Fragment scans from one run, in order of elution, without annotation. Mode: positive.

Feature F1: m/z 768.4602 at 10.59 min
768.4585 100
755.6359 8
761.0085 7
754.8261 5
762.4347 5
765.9788 5
760.3183 5
766.0968 5
757.0911 4
764.8352 4
766.4387 4
722.0799 4
760.5776 4
758.8934 4
754.3796 4
758.6672 4
757.8206 4
723.2646 4
764.0806 4
728.8622 4
763.1447 4
716.5350 4

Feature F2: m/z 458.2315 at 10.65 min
392.1933 100
458.2334 87
370.1721 61
111.0424 56
233.0684 45
145.0191 28
173.0747 24
362.7998 23
278.1015 23
277.0937 23
126.0638 20
348.1542 18
442.2141 17
414.6974 12
456.4256 7
420.9783 7
381.1339 7
173.0997 6
193.1297 5
321.1173 4
392.2721 3

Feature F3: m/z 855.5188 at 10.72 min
855.5165 100
854.0087 12
849.1151 12
851.0685 12
852.5244 12
850.8853 12
745.4174 11
853.9114 10
852.3894 10
851.4069 10
748.4963 10
841.8550 10
822.9321 10
779.4506 10
723.1974 10
825.4868 10
850.4308 10
853.7997 10
810.2186 10
821.8406 10
844.5034 10
849.0737 10

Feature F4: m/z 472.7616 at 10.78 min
472.7610 100
89.0614 2

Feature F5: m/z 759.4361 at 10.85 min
759.4339 100
756.4703 18
757.3798 13
751.7551 13
757.8797 11
757.6511 10
754.0392 9
757.5920 8
756.3951 8
756.6880 7
735.9418 7
661.0196 7
753.9626 7
721.5500 7
755.8618 7
717.7936 7
738.2380 7
616.4125 7
699.0303 7
750.8776 6
718.7045 6
689.3041 6

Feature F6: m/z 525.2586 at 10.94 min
502.2541 100
502.7556 37
480.2395 18
233.0676 13
277.0972 8
189.0441 6
370.1720 5
480.7424 4
458.2262 4
503.2573 4
321.1262 4
503.0042 3
326.1350 3
405.6983 3
129.0996 3
480.7869 3
277.1650 3
449.2188 3
414.2234 3
392.1855 2
361.1596 2
436.7232 2

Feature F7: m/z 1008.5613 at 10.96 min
1008.5611 100
1005.4291 5
955.7089 5
954.1536 5
1003.4330 5
996.2686 4
1006.9789 4
1005.0842 4
1004.0763 4
1005.3742 4
743.2662 2
121.0971 2
1006.2570 1
961.8251 1
766.2691 1
527.0691 1

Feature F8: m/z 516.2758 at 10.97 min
516.2756 100
494.2674 6
477.4859 4
483.8380 2
491.5596 2
481.7327 2
508.0484 1
477.5767 1
507.7612 1
475.0089 1
493.8230 1

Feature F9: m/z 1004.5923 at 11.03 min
1004.6046 100
1003.0577 19
996.7104 11
1000.4346 11
996.9519 10
978.0745 10
829.0748 10
995.8365 10
991.4719 10
985.6261 10
1000.2874 10
919.1266 9
1001.2294 9
945.2936 9
999.1539 7
1002.8818 6
765.3188 6
1000.5673 6
869.4766 5
449.2681 5
804.5309 5
599.0180 4

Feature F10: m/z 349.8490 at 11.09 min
349.8474 100
240.1112 32
89.0589 28
262.1239 24
284.1374 18
196.0867 8
133.0869 7
277.0961 7
173.0751 7
71.0494 6
337.1709 5
119.0874 5
174.0752 5
67.0140 5
90.0667 4
259.0813 4
233.0656 3
218.0932 3
340.0262 3
234.0694 2

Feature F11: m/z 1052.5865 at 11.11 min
1052.5867 100
1048.6423 9
1050.2548 8
1045.9906 7
988.9625 7
892.0798 7
1047.5458 7
1050.7167 7
1050.4266 4
1008.3654 3
812.9346 3
1050.8494 2
1048.7252 2
1048.7941 1
782.4385 1
731.6052 1
1047.3544 1
1047.4423 1
1016.2348 1
945.3908 1
1021.6506 1
1047.6351 1

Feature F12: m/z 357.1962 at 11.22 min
89.0599 100
131.0621 48
152.0610 34
86.0210 28
130.0471 27
174.0728 22
240.1093 17
233.0702 11
284.1400 11
133.0858 8
262.1226 8
336.1727 5
325.1295 4
278.0945 3
303.1068 3
131.1048 2
125.9714 2

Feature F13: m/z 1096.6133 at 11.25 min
1096.6124 100
1094.9034 7
1094.3712 6
1094.1068 6
1088.8606 5
687.6389 5
962.1415 3
1092.3848 3
1094.5396 3
1093.5728 1
1095.0609 1
793.2533 1
288.0934 1
637.1756 1
1093.2487 1
717.4063 1
1084.3514 1
1094.2020 1

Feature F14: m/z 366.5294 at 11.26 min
67.0155 100
358.2095 85
89.0602 77
133.0844 73
155.0646 57
100.1105 52
177.1120 48
321.1193 45
279.0996 44
108.9997 41
270.9145 33
175.0546 28
243.0786 27
166.0810 24
131.0274 22
315.8873 21
219.0747 20
316.7986 17
110.0387 14
271.1328 10
321.9336 10

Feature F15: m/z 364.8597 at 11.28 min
364.8604 100
321.1232 14
89.0597 14
233.0667 14
335.1659 14
277.0991 12
262.1320 12
111.0423 11
228.1063 10
261.1201 9
349.8456 8
189.0402 7
306.1520 6
320.8253 6
258.1469 5
218.0953 5
73.0630 5
348.1428 5
331.1670 5
337.6702 4
284.1403 4
177.1069 3

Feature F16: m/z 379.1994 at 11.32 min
379.1989 100
87.0454 5
364.8592 5
89.0587 4
277.0955 4
133.0840 3
177.1144 3
306.1497 3
321.1259 3
117.0878 3
134.0916 3
67.0153 2
197.0870 2
351.1104 2
102.0659 2
365.1473 2
262.1245 2
205.0894 1
199.0953 1
303.1110 1
284.1360 1
240.1119 1

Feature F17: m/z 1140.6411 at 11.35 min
1140.6372 100
1090.3053 5
1138.5311 5
1129.1577 5
1139.0662 5
1138.8171 3
1137.2262 3
582.4232 1
525.3489 1
1136.4583 1
1130.3864 1
1138.6670 1

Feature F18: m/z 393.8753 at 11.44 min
393.8748 100
89.0607 4
379.1939 4
218.1008 4
133.0845 4
196.0887 3
174.0735 2
240.1113 2
67.0153 2
284.1438 2
366.1553 2
144.0729 2
131.0744 1
262.1278 1
372.1797 1
359.1804 1
321.1237 1
203.0616 1
306.1470 1
68.0191 1
189.0376 1
233.0703 1

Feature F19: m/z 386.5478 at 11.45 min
89.0586 100
174.0732 75
131.0618 73
133.0867 28
152.0556 27
292.1322 24
146.0927 23
373.1946 20
196.0870 15
263.1249 13
126.0650 13
175.0871 13
153.0659 12
218.0988 10
328.1624 10
151.0981 10
64.0067 10
350.1745 10
306.1451 10
177.1147 9
381.1926 8
134.0869 8

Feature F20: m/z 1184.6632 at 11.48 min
1184.6655 100
1137.5674 5
1182.1492 5
1182.9468 5
1178.8242 5
1178.1755 4
1182.6892 3
1175.6819 3
1181.9771 2
1182.6373 2
893.7495 2
1137.2456 1
1180.1041 1
1178.9884 1
1182.7620 1
1183.0516 1
1137.7322 1
471.6516 1

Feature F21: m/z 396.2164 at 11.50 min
89.0602 100
111.0421 54
133.0845 27
195.0622 21
67.0153 17
87.0420 17
144.0688 13
177.1135 11
58.0411 10
90.0658 9
151.0342 9
189.0967 8
264.1188 8
200.1021 7
337.1587 7
275.0904 5
375.1938 5
102.0665 5
175.0535 4
265.1016 3
243.1091 3

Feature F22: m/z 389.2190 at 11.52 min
221.1408 100
177.1119 94
133.0858 93
89.0602 84
243.1513 75
199.1261 75
265.1672 32
155.0948 20
166.0898 18
111.0727 18
294.8755 14
254.1411 13
222.1375 13
91.9574 13
102.0691 12
323.8585 11
199.0959 11
384.1971 10
309.6997 9
374.2260 9
353.2159 9
244.1526 9

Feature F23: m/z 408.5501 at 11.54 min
393.8773 100
89.0599 70
166.0857 41
80.0521 28
67.0165 26
328.1643 24
133.0876 24
394.2027 22
145.0167 18
321.1222 18
335.1674 17
221.1376 17
350.1830 17
218.1006 16
144.0720 16
372.1830 15
184.0776 14
277.0946 13
233.0668 13
261.1204 11
284.1396 11
365.1478 11

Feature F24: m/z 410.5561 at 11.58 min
89.0598 100
111.0416 90
133.0861 38
175.0561 37
210.1064 26
143.0276 23
155.0700 21
199.0961 19
266.1081 17
67.0164 15
167.0821 10
223.0673 9
199.1097 9
132.0615 8
233.0638 7
314.7702 6
177.1156 6
131.0262 6
89.0956 5
111.0832 5

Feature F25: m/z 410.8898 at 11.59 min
410.8890 100
89.0594 89
111.0415 84
195.0624 79
112.0440 68
175.0568 55
210.1121 47
243.1200 35
145.0599 33
188.0976 25
87.0017 23
133.0815 19
166.0901 17
199.0914 17
219.0784 17
393.2027 16
196.0651 16
240.1228 15
265.1072 15
197.0592 15
177.1103 13
221.0851 13

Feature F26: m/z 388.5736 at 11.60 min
243.1527 100
221.1390 55
133.0875 29
177.1124 15
265.1652 15
89.0601 13
294.8502 12
155.0997 11
80.0524 11
199.1245 10
309.1909 10
124.0817 9
102.0687 6
287.1771 5
217.2486 5
134.0895 4
201.1124 4
73.0299 4
195.1178 4
213.7836 3
351.8867 3
190.1229 3

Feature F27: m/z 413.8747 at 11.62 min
138.0322 100
89.0581 80
144.0753 59
399.2224 48
280.1494 45
263.1032 44
160.0455 42
133.0845 42
67.0160 42
399.1943 40
232.1216 34
291.1055 33
215.0513 32
307.0881 32
303.1071 31
205.0138 31
189.0448 30
233.0719 29
113.0588 28
204.0728 25
175.0030 25
226.0849 24

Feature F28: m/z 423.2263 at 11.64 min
423.2263 100
89.0599 6
262.1263 3
408.8774 3
218.0995 3
240.1088 2
133.0878 2
189.0450 2
67.0158 2
144.0803 2
110.0427 2
365.1501 2
379.1983 2
159.1002 1
321.1208 1
277.0978 1
416.2251 1
306.1493 1
68.0178 1
309.1989 1
303.1067 1
177.1129 1

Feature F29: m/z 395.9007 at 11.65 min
395.9012 100
302.1833 4
133.0857 4
309.1897 3
166.0906 2
393.2095 2
366.0097 1
89.0567 1
363.0568 1
366.0287 1

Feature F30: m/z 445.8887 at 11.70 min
430.8904 100
233.0691 95
415.8802 87
277.0942 56
145.0155 54
189.0439 54
416.2116 46
386.8619 34
259.0844 30
58.0419 29
419.2188 28
133.0848 21
321.1248 18
258.0576 16
410.2124 15
89.0607 15
215.0605 15
205.0140 14
175.0530 14
303.1061 13
409.8600 12
279.1058 11

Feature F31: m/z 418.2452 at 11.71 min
221.1377 100
177.1118 94
133.0862 93
265.1649 89
199.1272 88
243.1524 81
89.0600 69
287.1790 49
309.1918 28
117.0898 20
146.0947 16
375.2243 14
188.0977 12
397.7462 12
310.2251 12
323.8648 12
221.0803 11
80.0547 10
403.2469 10
254.1401 10
155.1000 9

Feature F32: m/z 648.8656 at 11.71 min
648.8647 100
626.3441 2
89.0578 1

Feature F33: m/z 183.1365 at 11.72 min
183.1374 100
132.9815 39
136.9351 36
144.0952 10
119.0713 6

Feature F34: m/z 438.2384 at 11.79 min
438.2374 100
133.0859 11
89.0589 10
80.0542 4
87.0428 4
196.0878 3
166.0885 3
233.0739 3
131.0685 3
183.0803 3
218.1003 3
109.0563 2
189.0421 2
102.0684 2
144.0759 2
73.0645 2
117.0878 2
410.1811 2
417.6985 2
262.1307 2
423.8897 2
67.0153 2

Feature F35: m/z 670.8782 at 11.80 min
670.8790 100
648.3588 2
81.0333 1
83.0516 1
131.0836 1
626.3384 1

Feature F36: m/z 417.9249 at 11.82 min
417.9243 100
243.1526 7
177.1105 4
199.1280 4
221.1436 3
265.1662 3
89.0604 2
287.1943 2
133.0865 1
309.1850 1
323.8648 1
200.1287 1
353.7115 1
135.0908 1
354.2153 1
318.1938 1
362.2290 1
266.1611 1
416.2537 1
415.2481 1
223.1549 1

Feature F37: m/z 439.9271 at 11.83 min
439.9267 100
221.1385 2
276.1573 2
133.0857 2
419.2447 1
210.1176 1
199.1269 1
177.1158 1
433.2610 1
298.1747 1
118.0963 1
433.9432 1
426.1071 1

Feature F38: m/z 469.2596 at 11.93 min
469.2591 100
198.0953 1
448.9438 1
232.1247 1
265.1684 1
451.2394 1
265.1348 1

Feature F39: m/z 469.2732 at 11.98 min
469.2774 100
254.1413 1
199.1259 1
133.0869 1
117.0903 1
243.1483 1
221.1384 1
177.1115 1
166.0890 1
386.2282 1
168.1045 1
281.0840 1
276.1522 1

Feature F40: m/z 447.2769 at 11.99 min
447.2762 100
243.1515 4
177.1122 4
199.1261 4
265.1681 3
221.1399 3
133.0850 2
287.1774 2
155.1002 1
89.0601 1
102.0706 1
353.2122 1
367.8951 1
308.1794 1
177.1561 1
375.2290 1
146.0915 1

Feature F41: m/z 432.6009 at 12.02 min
287.1783 100
243.1492 96
155.0960 77
177.1113 65
80.0553 65
380.1939 44
131.0658 31
133.0877 28
87.0445 26
265.1646 26
309.1873 26
199.1246 22
221.1385 18
266.1686 12
178.1146 11
199.2004 10
245.1878 10
113.1441 7

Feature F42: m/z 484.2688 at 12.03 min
484.2703 100
477.9319 2
155.0679 2
476.9405 1
465.9113 1
221.1381 1
133.0861 1

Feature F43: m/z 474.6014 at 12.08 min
322.1746 100
175.0866 71
277.8109 69
448.3031 55
177.1137 48
219.1159 47
133.0860 46
276.1498 46
454.7805 43
409.8965 26
471.5009 23
407.9972 22

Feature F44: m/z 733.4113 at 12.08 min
733.4097 100
703.4111 2
133.0863 2
89.0575 1
714.2641 1
729.6663 1
731.0817 1
166.0858 1
658.3549 1
727.9649 1
309.1945 1
240.1181 1
265.1613 1
725.4432 1
720.3602 1

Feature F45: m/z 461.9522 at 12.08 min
461.9518 100
265.1656 5
177.1145 4
243.1542 4
133.0886 3
221.1406 3
199.1255 2
331.2055 1
309.1948 1
124.0806 1
89.0595 1
375.2339 1
441.2675 1
190.1206 1
353.7243 1
58.0426 1
287.1798 1
146.0951 1
397.2421 1

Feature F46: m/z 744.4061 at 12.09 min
744.4052 100
714.4338 8
714.9401 7
739.2437 2
555.6078 2
741.0373 2
626.7042 2
527.3177 2
740.3722 2
741.7407 2
278.1768 1
741.8998 1
695.0893 1
323.1648 1
193.0867 1
712.3909 1
704.4020 1

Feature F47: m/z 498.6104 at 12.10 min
498.6094 100
492.2823 4
491.5956 2
243.1527 1
199.0892 1
309.1831 1
133.0729 1
473.1339 1
297.1419 1
242.1224 1
493.2682 1

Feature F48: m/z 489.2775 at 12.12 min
489.2766 100
89.0586 2
278.1477 1
366.2209 1
469.2831 1
474.9346 1
71.0461 1
469.9418 1

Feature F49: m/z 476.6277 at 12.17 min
199.1257 100
133.0849 96
221.1405 92
243.1533 66
287.1754 45
331.2048 44
309.1897 41
177.1144 39
265.1641 36
89.0604 32
102.0699 30
309.6920 27
353.2180 23
155.0950 19
131.0702 18
397.7492 16
320.3844 16
267.1782 16
264.1558 15
375.7368 14
73.0662 13
459.2942 12

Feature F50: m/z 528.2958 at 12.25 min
528.2977 100
158.0879 2
221.1371 1
522.8519 1
89.0605 1
512.2735 1
286.1326 1

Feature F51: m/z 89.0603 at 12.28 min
88.9535 100
88.9939 3

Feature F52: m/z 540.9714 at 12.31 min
540.9648 100
89.0599 26
133.0866 8
80.0550 7
73.0298 4
526.2892 4
525.9473 4
166.0898 3
177.1133 3
144.0793 3
67.0152 3
188.1012 2
111.0426 2
124.0780 2
309.1936 2
507.7818 2
189.0431 2
201.1152 2
391.2014 1
87.0445 1
115.0745 1
526.6172 1

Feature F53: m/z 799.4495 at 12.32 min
799.4495 100
797.5848 2
133.0853 2
797.3945 2
218.0984 2
769.4376 1
89.0628 1
777.0616 1
504.7720 1
769.4645 1
210.1160 1
757.0895 1
466.7407 1
232.1275 1

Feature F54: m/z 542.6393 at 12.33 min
542.6429 100
155.0688 2
536.2947 2
506.6158 1
393.2112 1
242.1021 1
528.9604 1
254.1397 1
243.1143 1
133.0849 1
481.2147 1
537.2939 1
210.1141 1
535.3053 1
524.1327 1
511.1375 1
535.9890 1
536.9918 1
428.4345 1
177.1096 1
331.2095 1
344.7974 1

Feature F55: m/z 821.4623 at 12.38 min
821.4628 100
791.9727 2
791.4637 2
133.0863 2
724.4298 1
818.3921 1
689.3910 1
818.4294 1
755.4208 1
469.2917 1
781.4807 1
616.5054 1

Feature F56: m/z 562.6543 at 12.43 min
562.6536 100
542.9896 2
221.1373 2
542.6564 2
543.3268 2
218.1041 2
190.0940 1
307.8371 1
533.2996 1
366.2247 1
551.9749 1
133.0838 1
89.0566 1
265.1633 1
483.2788 1
263.1360 1

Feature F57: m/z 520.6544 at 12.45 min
520.6542 100
199.1260 5
177.1118 3
221.1402 2
265.1661 2
308.7631 2
441.2634 1
235.8120 1
124.0798 1
178.1158 1
353.7137 1
464.2930 1
309.1809 1
485.2811 1
176.0663 1
243.1426 1
89.0577 1
353.2170 1
117.0889 1

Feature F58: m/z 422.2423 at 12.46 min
422.2435 100
263.1390 8
221.1394 4
407.2378 3
365.8737 3
307.8372 3
133.0878 3
418.2359 3
89.0589 2
265.1607 2
278.1463 2
175.0876 2
155.1042 2
243.1500 2
297.3053 2
219.1123 2
177.1140 2
199.1265 2
404.2083 2
289.1633 1
182.0740 1
233.7819 1

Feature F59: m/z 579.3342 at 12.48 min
579.3354 100
276.1544 1
573.3395 1
367.8792 1
368.2067 1
572.9766 1
89.0618 1
166.0940 1
430.2488 1
210.1259 1
265.1364 1
254.1422 1
392.1965 1

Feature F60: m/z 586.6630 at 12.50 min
586.6634 100
570.6371 2
579.3259 2
404.2234 1
538.0604 1
455.3810 1
155.0705 1
573.3455 1
579.9907 1
495.5590 1
89.0592 1
574.2453 1
243.1520 1

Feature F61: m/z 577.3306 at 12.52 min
577.3274 100
557.3348 2
557.6570 2
557.9995 1
572.6710 1
278.1551 1
248.8006 1
571.9989 1
439.2340 1
424.2052 1
73.0650 1
117.0893 1
305.6772 1
491.3992 1
575.8000 1
536.9199 1
380.6936 1

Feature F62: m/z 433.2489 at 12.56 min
433.2492 100
263.1379 6
287.1773 4
429.2635 4
309.1912 3
199.1249 3
259.0425 3
102.0638 3
322.1736 3
278.1448 3
133.0865 3
389.8848 3
199.1761 2
177.1151 2
265.1624 2
307.8322 2
162.1179 2
243.1555 2
423.7590 1
89.0625 1
266.1663 1
353.2222 1

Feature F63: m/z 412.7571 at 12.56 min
412.7549 100
177.1141 14
133.0864 10
89.0585 8
243.1517 7
199.1257 5
265.1649 5
124.0791 5
250.8251 5
382.9016 5
235.8120 5
221.1373 4
353.8848 4
295.1896 4
309.1938 4
146.0989 4
294.8537 3
400.2592 3
234.1467 3
371.2266 3
73.0648 3
168.1043 3

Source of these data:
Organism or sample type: Mus musculus
Acquired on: 6545 Q-TOF LC/MS
Study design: Bronchoalveolar lavage fluid from mice with or without induced acute respiratory distress syndrome (ARDS) was profiled by untargeted metabolomics. ARDS mice were treated with engineered extracellular vesicles carrying IL10 or IL4, compared with LPS-only and sham groups and healthy controls.
Preparation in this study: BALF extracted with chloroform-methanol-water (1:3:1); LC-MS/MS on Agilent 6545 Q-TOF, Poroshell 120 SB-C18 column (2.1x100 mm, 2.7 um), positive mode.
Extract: chloroform-methanol-water (1:3:1)
Treatment: untreated
Material: bronchoalveolar lavage fluid
Health: healthy
Latitude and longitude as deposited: 40.00 N, 83.02 W
Title: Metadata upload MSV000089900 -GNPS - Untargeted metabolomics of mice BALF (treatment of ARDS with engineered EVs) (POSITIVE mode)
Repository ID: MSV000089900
